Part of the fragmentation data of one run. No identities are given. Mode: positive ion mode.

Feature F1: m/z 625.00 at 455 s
[
84.960 48;
91.055 38;
99.045 33;
105.070 25;
115.054 23;
128.062 26;
133.088 32;
149.023 40;
201.047 50;
207.066 56;
265.107 44;
279.094 49;
295.131 86;
321.144 66;
323.148 35;
333.104 64;
333.204 25;
335.219 38;
339.122 100;
349.198 31;
384.158 25;
395.167 25;
399.200 44;
401.288 26;
409.185 38;
425.316 23;
426.153 42;
430.216 34;
437.197 29;
441.210 26;
451.208 38;
503.319 33;
541.288 24;
563.306 25;
569.200 46;
582.311 32
]

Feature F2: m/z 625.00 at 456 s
[
84.960 51;
91.054 38;
99.044 36;
105.070 28;
115.055 22;
119.086 28;
128.063 27;
133.087 29;
149.023 41;
201.047 59;
207.066 55;
213.127 23;
265.109 46;
279.094 67;
295.131 81;
321.144 62;
323.149 38;
333.105 60;
333.204 26;
335.219 35;
339.122 100;
349.199 29;
399.202 30;
405.224 22;
409.186 47;
426.153 55;
430.215 28;
437.195 56;
451.208 32;
452.228 27;
453.190 33;
503.317 27;
541.292 28;
563.303 26;
569.201 31;
582.311 28
]

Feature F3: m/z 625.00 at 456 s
[
84.960 56;
91.055 46;
99.045 48;
105.070 32;
115.055 29;
119.086 38;
133.087 35;
149.024 52;
201.047 64;
207.066 63;
265.108 49;
279.094 60;
295.131 69;
321.145 45;
323.149 42;
333.105 55;
333.203 33;
335.219 36;
339.122 89;
349.197 31;
369.205 29;
409.185 76;
426.153 60;
430.214 38;
437.194 100;
438.199 27;
451.208 24;
452.230 32;
453.190 53;
475.281 28;
503.318 28;
509.144 28;
563.303 29;
578.352 34;
582.311 36;
604.323 31
]

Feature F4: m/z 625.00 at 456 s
[
84.960 50;
91.055 38;
99.044 42;
105.070 26;
115.055 24;
119.086 35;
133.087 32;
145.101 22;
149.024 42;
201.047 62;
207.066 54;
265.108 42;
279.094 65;
295.132 40;
321.145 22;
323.149 29;
327.179 25;
333.104 28;
333.204 27;
335.219 29;
339.122 52;
369.206 31;
409.184 68;
426.153 35;
430.217 23;
437.194 100;
452.229 28;
453.188 45;
463.174 25;
503.316 22;
509.142 30;
563.305 33;
578.353 34;
582.312 30;
601.315 22;
604.323 24
]

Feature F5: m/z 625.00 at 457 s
[
84.960 50;
91.055 39;
99.044 38;
105.034 26;
105.071 27;
115.054 26;
119.086 36;
128.063 26;
133.086 23;
145.101 37;
149.024 42;
201.047 54;
207.066 56;
265.108 45;
279.094 58;
295.132 26;
323.147 21;
327.177 45;
333.204 31;
335.217 23;
339.124 34;
369.204 34;
395.169 22;
397.186 42;
409.184 79;
426.273 48;
437.194 100;
452.230 32;
453.189 42;
463.173 32;
487.282 21;
509.142 40;
563.303 27;
578.351 24;
582.310 25;
604.322 23
]

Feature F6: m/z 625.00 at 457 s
[
84.960 61;
91.054 41;
99.044 45;
105.034 48;
105.070 28;
115.055 33;
119.086 37;
128.063 30;
133.085 30;
145.102 59;
149.024 49;
201.047 69;
202.078 32;
207.066 69;
217.101 28;
265.108 63;
279.094 66;
295.133 34;
299.201 38;
327.179 79;
333.203 32;
335.219 32;
369.205 32;
395.171 29;
397.185 100;
409.185 97;
426.273 93;
437.194 77;
452.231 38;
463.173 44;
483.200 31;
509.143 56;
563.304 33;
569.200 35;
582.310 30;
604.323 31
]

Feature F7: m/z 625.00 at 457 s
[
84.960 39;
91.054 27;
99.044 25;
105.033 41;
115.055 20;
119.086 20;
128.063 18;
133.087 25;
145.102 41;
149.024 31;
201.047 41;
202.078 27;
207.066 42;
217.102 30;
265.108 42;
279.094 47;
299.201 26;
303.101 19;
327.178 40;
333.203 21;
335.220 19;
351.206 24;
397.184 100;
398.189 21;
409.184 54;
426.272 79;
427.275 23;
437.193 27;
452.231 22;
463.173 29;
475.285 28;
483.199 21;
509.142 49;
563.305 23;
569.199 37;
604.323 21
]

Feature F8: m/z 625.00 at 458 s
[
84.960 26;
91.055 22;
99.045 18;
105.034 36;
115.055 16;
145.102 26;
149.024 23;
163.112 13;
201.048 29;
202.078 27;
207.066 32;
217.103 27;
265.108 35;
279.094 30;
295.132 18;
299.201 20;
303.099 21;
327.178 24;
333.203 13;
335.218 14;
351.205 24;
389.230 15;
397.185 100;
398.188 19;
409.185 33;
426.273 60;
427.276 17;
452.229 17;
463.174 21;
475.287 29;
483.201 16;
509.142 58;
510.146 14;
563.304 17;
569.199 29;
604.323 16
]

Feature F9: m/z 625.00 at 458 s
[
84.960 21;
91.055 21;
99.044 17;
105.034 34;
115.055 14;
128.063 14;
145.101 17;
149.024 22;
163.112 13;
201.047 25;
202.078 26;
207.066 27;
215.088 13;
217.101 25;
265.107 38;
279.094 29;
295.132 16;
299.202 16;
303.100 21;
327.179 12;
333.204 13;
335.220 12;
351.206 29;
389.231 13;
397.185 100;
398.189 19;
409.184 22;
426.273 39;
452.231 14;
463.173 18;
475.285 32;
483.203 13;
509.142 82;
510.146 20;
569.200 27;
604.324 16
]

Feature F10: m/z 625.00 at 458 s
[
84.960 19;
91.055 15;
99.045 15;
105.034 23;
105.070 10;
115.054 10;
123.117 11;
133.087 11;
149.024 20;
163.113 10;
201.047 20;
202.079 17;
207.066 24;
215.087 10;
217.101 18;
265.107 36;
279.095 22;
295.131 13;
299.201 20;
303.100 15;
333.203 10;
351.205 22;
397.185 79;
398.189 16;
409.184 12;
426.272 21;
439.194 11;
463.174 16;
475.286 34;
483.203 9;
509.142 100;
510.146 24;
519.273 9;
569.200 17;
601.320 9;
604.322 11
]

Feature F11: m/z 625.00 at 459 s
[
84.960 16;
91.055 11;
99.044 11;
105.034 15;
105.070 8;
115.055 10;
123.117 12;
133.087 10;
149.024 19;
189.055 7;
201.048 18;
202.078 11;
207.066 23;
217.103 12;
263.092 9;
265.108 32;
279.094 19;
299.201 20;
303.100 8;
333.205 9;
335.220 8;
351.205 13;
365.175 8;
397.185 54;
398.190 10;
401.214 7;
401.288 10;
439.194 9;
463.175 13;
475.287 33;
509.142 100;
510.146 24;
511.153 7;
569.200 10;
604.323 9;
611.305 7
]

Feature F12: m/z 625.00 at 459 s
[
84.960 16;
91.055 11;
99.045 11;
105.034 11;
105.071 7;
115.055 8;
123.117 16;
133.087 9;
149.024 21;
201.047 16;
202.079 8;
207.066 22;
217.101 7;
263.093 9;
265.108 31;
279.094 16;
299.201 24;
333.203 9;
335.219 9;
351.206 11;
365.174 8;
395.167 8;
397.185 48;
398.187 8;
401.287 14;
439.195 10;
453.189 8;
463.173 11;
474.243 7;
475.287 39;
476.289 8;
509.142 100;
509.310 9;
510.145 24;
569.199 8;
604.324 8
]

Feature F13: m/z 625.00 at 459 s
[
84.960 19;
91.055 14;
99.045 14;
105.034 12;
105.071 9;
115.055 12;
123.117 18;
133.088 13;
149.024 26;
201.047 22;
207.066 27;
265.108 33;
279.094 22;
290.119 12;
299.201 29;
333.203 12;
335.218 12;
351.209 10;
365.172 9;
395.165 10;
397.185 65;
398.188 11;
401.216 11;
401.287 23;
439.194 9;
453.189 23;
463.173 13;
474.243 10;
475.285 55;
476.291 12;
509.142 100;
509.308 11;
510.145 24;
601.315 9;
604.324 11;
623.332 10
]

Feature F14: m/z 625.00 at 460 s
[
84.960 30;
91.055 19;
99.044 20;
105.034 17;
105.070 15;
115.055 18;
123.117 19;
133.086 16;
149.024 37;
201.047 35;
207.066 38;
217.104 14;
265.108 39;
279.094 36;
290.119 27;
299.201 28;
323.148 16;
333.203 17;
335.218 15;
365.175 13;
395.167 17;
397.185 100;
398.188 19;
401.217 15;
401.288 27;
453.189 50;
463.174 15;
474.244 15;
475.287 95;
476.292 20;
509.142 89;
509.308 12;
510.146 19;
601.318 14;
604.321 14;
623.332 14
]

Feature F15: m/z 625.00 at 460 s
[
84.960 26;
91.054 20;
99.045 17;
105.034 19;
115.054 18;
133.087 17;
149.024 28;
201.047 29;
202.078 15;
207.066 31;
217.101 13;
265.109 27;
279.094 31;
290.118 31;
299.201 15;
323.146 19;
335.219 14;
395.167 17;
397.184 100;
398.187 18;
401.219 12;
401.287 19;
445.313 17;
451.207 13;
453.189 49;
463.173 12;
471.257 25;
474.241 14;
475.287 90;
476.290 19;
509.143 47;
519.278 13;
573.291 14;
601.318 16;
604.322 12;
623.333 13
]

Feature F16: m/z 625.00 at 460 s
[
84.960 23;
91.055 18;
99.045 17;
105.034 23;
105.070 11;
115.055 18;
133.086 13;
149.024 24;
201.048 25;
202.078 15;
207.066 30;
217.102 17;
265.108 25;
279.093 25;
290.119 30;
303.099 16;
323.147 21;
333.205 13;
335.218 14;
395.167 19;
397.184 100;
398.188 19;
401.175 11;
401.216 14;
401.287 11;
445.313 17;
453.189 38;
471.256 40;
474.243 12;
475.288 89;
476.290 19;
509.143 34;
569.196 11;
573.290 12;
604.323 11;
623.333 13
]

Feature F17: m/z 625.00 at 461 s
[
84.960 23;
91.055 18;
99.044 15;
105.034 26;
107.086 11;
115.054 15;
133.086 12;
149.024 26;
163.112 12;
201.047 28;
202.077 16;
207.066 25;
217.102 19;
265.107 24;
279.094 28;
290.117 22;
303.100 19;
323.147 25;
333.203 12;
335.218 12;
395.165 16;
397.184 100;
398.188 19;
401.216 12;
437.231 18;
445.313 13;
453.187 22;
471.256 49;
472.259 11;
475.286 90;
476.292 18;
509.142 39;
569.197 17;
601.318 12;
604.322 11;
623.329 11
]

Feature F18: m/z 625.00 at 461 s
[
84.960 22;
91.054 14;
99.044 12;
105.034 24;
115.055 13;
133.087 11;
149.023 26;
163.112 12;
201.047 25;
202.078 14;
207.066 25;
209.079 11;
217.102 17;
265.107 24;
279.094 24;
290.118 14;
303.099 16;
323.147 24;
335.219 11;
337.141 12;
395.166 12;
397.184 100;
398.189 21;
399.195 11;
401.214 12;
409.187 11;
437.228 51;
438.231 11;
471.256 46;
472.259 12;
475.287 83;
476.290 20;
509.142 50;
510.145 12;
569.197 29;
623.331 12
]

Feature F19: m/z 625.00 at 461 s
[
84.960 14;
91.055 12;
99.045 8;
105.034 16;
115.055 9;
133.086 8;
149.024 20;
157.085 8;
163.112 9;
191.107 8;
201.047 16;
207.067 19;
217.101 8;
265.108 18;
279.094 16;
283.123 8;
303.100 9;
323.147 18;
325.161 9;
329.137 8;
337.139 20;
397.184 72;
398.188 13;
399.197 12;
401.216 8;
409.185 12;
429.132 8;
437.228 100;
438.231 19;
471.257 26;
475.287 58;
476.291 11;
509.142 42;
510.146 9;
569.198 35;
570.203 10
]

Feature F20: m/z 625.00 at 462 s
[
84.960 6;
91.055 6;
99.044 4;
105.034 8;
107.086 4;
115.055 5;
128.063 4;
133.088 4;
146.982 4;
149.023 8;
157.084 6;
201.047 8;
207.066 8;
211.092 4;
219.039 4;
221.057 4;
237.050 5;
265.107 8;
279.095 7;
323.147 17;
325.162 6;
329.136 13;
337.139 20;
397.184 32;
398.186 5;
399.198 8;
409.185 7;
437.228 100;
438.231 18;
471.256 8;
475.287 26;
476.290 6;
509.142 18;
510.146 4;
569.199 24;
570.203 7
]

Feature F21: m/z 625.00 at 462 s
[
84.960 4;
91.055 5;
105.034 7;
107.086 3;
115.055 4;
135.081 4;
146.982 4;
149.024 6;
157.084 6;
201.047 5;
207.066 5;
219.040 4;
221.056 4;
237.050 6;
243.100 3;
265.107 5;
279.094 5;
323.147 30;
324.151 5;
325.161 4;
329.136 21;
330.140 4;
337.139 21;
397.184 18;
398.189 3;
399.198 8;
409.183 5;
437.228 100;
437.439 3;
438.231 19;
439.231 3;
475.287 16;
476.292 3;
509.142 9;
569.199 15;
570.203 4
]

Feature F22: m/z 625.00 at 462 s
[
77.039 4;
84.960 4;
91.054 8;
105.034 9;
107.086 5;
115.055 6;
117.070 3;
128.062 3;
135.081 7;
146.982 4;
149.024 5;
157.084 7;
201.047 4;
207.066 5;
219.040 4;
221.055 5;
237.050 6;
243.101 3;
265.107 4;
279.094 4;
323.147 79;
324.150 14;
325.158 4;
329.136 35;
330.139 7;
337.139 21;
397.184 11;
399.198 8;
409.183 4;
437.227 100;
437.439 3;
438.231 18;
439.231 3;
475.287 14;
509.143 6;
569.199 11
]

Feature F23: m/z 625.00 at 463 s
[
77.039 4;
84.960 3;
91.054 9;
105.034 9;
105.070 3;
107.086 6;
115.055 7;
117.070 4;
128.062 3;
135.081 9;
141.070 2;
146.982 2;
149.023 3;
157.084 3;
163.076 3;
201.047 3;
207.066 3;
219.039 2;
221.055 2;
237.051 3;
265.107 2;
279.094 3;
323.147 100;
323.329 5;
324.150 22;
325.154 4;
329.136 34;
330.140 6;
337.139 11;
397.185 5;
399.199 5;
409.183 2;
437.227 56;
438.232 11;
475.287 9;
569.199 4
]

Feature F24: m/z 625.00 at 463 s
[
77.039 4;
79.055 2;
91.054 11;
105.034 8;
105.070 3;
107.086 7;
115.054 7;
117.070 5;
126.034 2;
128.062 2;
135.081 10;
141.071 2;
156.044 2;
163.075 3;
173.057 2;
201.047 2;
279.094 2;
323.148 100;
323.328 6;
324.150 27;
325.153 4;
329.136 26;
330.139 4;
337.139 5;
385.118 3;
397.186 3;
398.241 3;
399.199 3;
437.227 26;
438.232 5;
475.287 5
]

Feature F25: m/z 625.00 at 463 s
[
77.039 3;
91.055 8;
105.034 4;
105.070 2;
107.086 5;
115.055 6;
117.070 4;
126.034 2;
135.081 7;
156.044 2;
163.076 2;
323.147 100;
324.151 16;
329.136 14;
330.139 2;
385.118 2;
398.241 3;
437.228 8;
475.286 3
]

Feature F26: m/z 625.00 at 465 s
[
77.039 3;
79.055 2;
91.055 11;
105.034 2;
105.070 3;
107.086 7;
115.055 7;
117.070 5;
126.034 2;
135.081 10;
156.045 2;
163.076 3;
207.066 2;
279.094 2;
307.175 2;
323.149 100;
323.240 2;
323.329 7;
324.150 29;
325.153 4;
329.136 5;
385.118 3;
397.188 2;
398.242 5;
399.200 9;
445.314 2;
569.201 9;
570.203 2
]

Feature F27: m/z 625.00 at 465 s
[
77.039 2;
84.960 2;
91.055 10;
105.034 2;
105.070 3;
107.086 7;
115.055 6;
117.070 4;
135.080 9;
163.075 3;
201.047 2;
207.066 3;
219.175 3;
265.108 2;
279.095 3;
313.142 2;
323.148 100;
323.329 5;
324.150 24;
325.155 4;
329.136 5;
385.117 2;
397.188 3;
398.241 3;
399.199 13;
400.203 2;
473.270 2;
569.199 16;
570.203 4
]

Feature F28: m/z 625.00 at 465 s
[
77.039 2;
84.961 4;
91.055 8;
105.034 2;
105.070 4;
107.086 7;
115.055 5;
117.070 3;
128.062 2;
135.081 8;
149.023 3;
163.076 2;
201.047 3;
207.066 4;
219.175 9;
265.108 4;
279.094 4;
313.141 8;
321.144 4;
323.147 100;
323.329 4;
324.150 18;
325.158 5;
329.136 4;
393.167 3;
397.187 4;
399.199 16;
400.201 3;
473.271 5;
475.282 2;
569.200 28;
570.203 8
]

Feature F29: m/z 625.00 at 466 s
[
84.960 6;
91.054 11;
105.070 6;
107.086 8;
115.055 6;
117.070 5;
128.062 5;
129.070 4;
135.081 8;
143.085 4;
149.024 5;
157.100 4;
201.046 8;
203.143 5;
207.065 7;
219.175 26;
220.177 4;
221.055 5;
265.107 7;
279.094 8;
302.306 6;
313.141 24;
314.144 4;
321.144 16;
323.147 100;
324.150 15;
325.160 8;
329.137 5;
393.165 11;
397.185 8;
399.199 22;
400.202 4;
473.272 13;
529.208 4;
569.199 57;
570.203 16
]

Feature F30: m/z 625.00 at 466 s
[
84.960 12;
91.055 17;
105.070 11;
107.086 10;
115.055 10;
128.063 11;
135.081 9;
143.086 8;
146.982 8;
149.024 10;
157.101 7;
201.047 13;
203.144 9;
207.066 13;
213.128 7;
219.175 47;
220.178 7;
221.055 13;
265.108 12;
279.094 12;
302.306 18;
313.142 55;
314.145 9;
321.144 42;
323.147 100;
324.151 16;
325.162 12;
335.220 8;
357.204 8;
393.166 31;
397.185 19;
399.199 24;
473.271 25;
529.208 7;
569.200 97;
570.203 29
]

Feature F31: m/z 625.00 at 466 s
[
84.960 9;
91.055 15;
105.070 9;
107.085 10;
115.055 9;
128.062 8;
135.081 10;
143.086 7;
146.982 8;
149.024 9;
157.101 6;
201.047 12;
203.143 5;
207.066 10;
219.175 28;
221.056 12;
265.107 9;
279.094 11;
302.306 16;
313.142 49;
314.146 9;
321.144 39;
323.147 100;
324.150 17;
325.161 10;
335.220 6;
357.204 7;
393.165 29;
397.184 16;
398.190 6;
399.199 13;
473.271 17;
475.277 6;
569.199 68;
570.202 19;
577.352 5
]

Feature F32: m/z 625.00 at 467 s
[
84.960 5;
91.055 11;
105.070 5;
107.086 8;
115.055 7;
117.070 4;
128.063 4;
135.081 9;
143.086 3;
146.982 3;
149.024 4;
157.102 3;
163.075 3;
201.047 5;
207.066 5;
219.174 8;
221.056 5;
265.107 4;
279.095 5;
302.306 6;
313.142 22;
314.144 4;
321.144 17;
323.147 100;
323.329 4;
324.151 17;
325.158 6;
335.220 4;
357.203 3;
393.165 12;
397.185 8;
398.190 3;
399.198 4;
473.272 5;
569.200 26;
570.203 7
]

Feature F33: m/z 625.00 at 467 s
[
77.039 2;
84.960 3;
91.054 10;
105.070 4;
107.086 7;
115.055 6;
117.070 4;
126.034 2;
128.062 2;
135.081 10;
149.024 3;
163.076 3;
201.046 3;
207.066 3;
219.174 2;
221.055 2;
265.108 3;
279.094 4;
302.306 2;
313.142 12;
321.144 7;
323.147 100;
323.329 4;
324.150 20;
325.156 4;
335.220 2;
385.118 3;
393.165 5;
397.186 4;
569.199 12;
570.203 3;
577.352 2
]

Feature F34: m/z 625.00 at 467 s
[
77.039 3;
79.055 2;
84.960 2;
91.054 12;
105.070 4;
107.086 8;
115.054 7;
117.070 5;
126.033 3;
135.081 12;
163.075 3;
201.047 3;
207.065 2;
265.108 2;
279.094 3;
307.174 2;
313.141 7;
321.144 3;
323.148 100;
323.329 5;
324.150 22;
325.155 4;
385.118 4;
397.188 2;
569.199 7
]

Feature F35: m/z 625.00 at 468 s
[
77.039 3;
79.055 3;
91.055 12;
105.070 3;
107.086 8;
115.055 8;
117.070 6;
126.034 4;
135.081 13;
156.044 2;
163.075 3;
201.047 2;
207.066 2;
279.095 2;
307.174 2;
313.142 4;
323.149 100;
323.329 6;
324.151 26;
325.155 4;
385.118 4;
569.199 6
]

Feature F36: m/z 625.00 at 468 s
[
77.039 3;
79.055 2;
91.055 13;
105.070 3;
107.086 8;
115.054 8;
117.070 6;
126.034 3;
135.081 12;
156.044 2;
163.076 4;
170.060 2;
201.047 2;
207.066 2;
279.094 2;
307.174 3;
313.142 2;
323.148 100;
323.328 6;
324.150 27;
325.155 4;
329.136 3;
385.118 5;
569.199 6
]

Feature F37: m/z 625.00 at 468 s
[
65.039 5;
77.039 7;
79.055 5;
84.960 3;
91.055 19;
105.071 3;
107.086 10;
115.055 7;
117.070 6;
126.034 3;
135.081 12;
156.044 2;
163.076 3;
323.149 100;
323.330 5;
324.151 23;
325.156 4;
329.137 3;
385.119 3;
569.201 4
]

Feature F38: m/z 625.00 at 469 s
[
77.039 3;
79.055 2;
91.055 12;
105.070 3;
107.086 8;
115.055 7;
117.070 5;
126.034 3;
135.081 12;
149.024 2;
163.076 3;
201.047 3;
207.066 3;
265.108 2;
279.094 3;
289.116 2;
295.130 2;
307.174 2;
323.148 100;
323.329 5;
324.150 24;
324.359 2;
325.157 5;
329.137 4;
385.117 3;
489.339 3;
569.199 10;
570.203 3;
589.274 5;
609.158 3
]

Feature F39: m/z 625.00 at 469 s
[
77.039 3;
79.055 2;
84.960 2;
91.055 10;
105.070 3;
107.086 8;
115.055 6;
117.071 5;
135.081 11;
149.024 3;
163.075 3;
201.047 3;
207.066 3;
265.108 3;
279.094 3;
289.116 7;
295.132 5;
323.148 100;
323.329 5;
324.150 20;
324.360 3;
325.158 6;
329.137 5;
489.338 3;
567.275 3;
569.198 13;
570.201 4;
577.356 2;
589.273 6;
609.157 4
]

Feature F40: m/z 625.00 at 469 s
[
77.039 2;
84.960 3;
91.054 10;
105.070 3;
107.086 8;
115.055 6;
117.070 4;
135.081 10;
149.024 4;
163.075 3;
201.047 5;
207.065 5;
265.108 5;
268.264 3;
273.138 2;
279.094 5;
289.115 16;
295.132 11;
305.089 2;
323.147 100;
323.329 4;
324.150 17;
324.362 3;
325.160 8;
329.136 5;
413.125 2;
489.340 4;
529.209 2;
539.210 3;
561.263 3;
567.273 7;
569.198 20;
570.201 5;
577.355 3;
589.272 7;
609.158 6
]

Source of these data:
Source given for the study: cover crops
Method: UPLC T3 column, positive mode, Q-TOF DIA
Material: root exudate
Setting: hydroponic
Title: CoverCrop RootExudates LCMS/MS DIA
